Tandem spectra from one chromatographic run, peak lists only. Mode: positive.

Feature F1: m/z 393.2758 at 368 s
376.261 (100), 377.262 (29), 302.187 (14), 292.203 (12), 293.185 (9), 209.126 (8), 378.268 (4)

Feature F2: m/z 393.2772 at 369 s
376.260 (100), 377.262 (31), 302.188 (24), 292.204 (19), 113.067 (12), 378.282 (8), 208.154 (7), 172.987 (6), 218.127 (6), 149.025 (6), 358.251 (6), 391.247 (6), 274.194 (6), 293.188 (6), 312.211 (6), 365.041 (6), 275.173 (5), 349.856 (5)

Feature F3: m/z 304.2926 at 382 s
212.240 (100), 213.244 (33), 91.052 (32), 113.058 (20), 131.060 (15), 134.093 (15), 262.149 (14), 273.128 (14), 179.106 (14), 200.993 (13), 92.051 (13), 151.076 (13), 215.105 (13), 286.195 (13), 98.972 (12), 196.092 (12), 239.046 (12), 285.199 (12)

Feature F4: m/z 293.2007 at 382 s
291.159 (100), 248.108 (24), 142.125 (16), 215.114 (15), 247.854 (15), 248.945 (14), 115.052 (14), 209.116 (14), 211.111 (13), 159.908 (13), 263.138 (13), 274.133 (13), 247.091 (13), 249.104 (13), 171.075 (12), 234.088 (12), 262.110 (12), 277.026 (12)

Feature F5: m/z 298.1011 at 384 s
198.993 (100), 271.095 (69), 208.990 (62), 272.091 (59), 109.103 (43), 229.839 (37), 267.014 (32), 154.038 (29), 155.143 (29), 179.108 (29), 231.092 (29), 61.071 (28), 71.977 (28), 118.067 (28), 152.077 (28), 257.974 (27), 243.249 (27), 98.976 (26)

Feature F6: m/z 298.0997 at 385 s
198.994 (100), 208.988 (100), 210.987 (89), 282.284 (66), 295.874 (60), 145.094 (59), 109.027 (56), 271.101 (56), 200.992 (55), 119.061 (50), 209.997 (50), 182.985 (48), 281.069 (48), 157.106 (46), 149.100 (45), 154.933 (45), 207.108 (45), 272.089 (45)

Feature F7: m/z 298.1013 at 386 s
208.986 (100), 133.064 (61), 198.996 (60), 271.096 (47), 210.985 (40), 206.965 (33), 259.089 (31), 271.137 (31), 285.205 (28), 292.995 (28), 109.103 (27), 149.139 (27), 189.173 (26), 239.156 (26), 200.007 (25), 159.084 (24), 121.094 (24), 174.897 (24)

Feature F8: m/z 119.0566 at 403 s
119.060 (100), 92.048 (27), 53.939 (12), 80.882 (12), 93.051 (12), 102.036 (9)

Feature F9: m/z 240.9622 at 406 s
98.974 (100), 65.960 (12), 118.965 (11), 198.979 (10), 78.977 (10), 177.003 (9), 200.984 (9), 213.141 (9), 134.066 (8), 193.076 (8), 195.007 (8), 226.069 (8), 157.987 (8), 158.991 (8), 45.983 (8), 167.088 (8), 211.915 (8), 84.106 (7)

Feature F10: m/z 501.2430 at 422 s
223.072 (100), 184.886 (87), 108.051 (69), 172.104 (66), 201.094 (66), 268.996 (64), 307.842 (62), 186.997 (61), 364.324 (59), 400.916 (58), 119.059 (56), 207.034 (52), 293.997 (52), 380.164 (52), 104.993 (48), 160.082 (48), 263.013 (48), 217.082 (47)

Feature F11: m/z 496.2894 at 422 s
201.089 (100), 159.078 (57), 202.094 (36), 219.174 (30), 141.065 (27), 367.146 (24), 325.146 (22), 149.058 (17), 368.150 (16), 104.993 (15), 205.127 (13), 220.113 (13), 128.951 (12), 433.067 (12), 147.077 (12), 186.999 (12), 82.005 (12), 155.106 (11)

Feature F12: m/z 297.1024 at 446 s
198.992 (100), 208.986 (97), 271.094 (83), 181.045 (46), 199.987 (43), 222.120 (40), 142.941 (39), 256.987 (38), 295.303 (38), 209.997 (34), 118.064 (32), 227.895 (32), 180.990 (31), 200.995 (31), 260.101 (31), 217.160 (30), 185.894 (28), 67.960 (28)

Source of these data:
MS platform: impact
Preparation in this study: Sea surface water extracted on C18 or carbon solid phase; aerosol collected as sea spray; injections of 5-20 uL; reversed-phase LC on Bruker maXis Impact QTOF.
Study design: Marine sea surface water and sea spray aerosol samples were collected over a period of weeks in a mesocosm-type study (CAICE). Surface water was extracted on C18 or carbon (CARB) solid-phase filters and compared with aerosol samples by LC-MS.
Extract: C18 solid-phase filter
Method: injection 20 uL
Material: sea surface water
Data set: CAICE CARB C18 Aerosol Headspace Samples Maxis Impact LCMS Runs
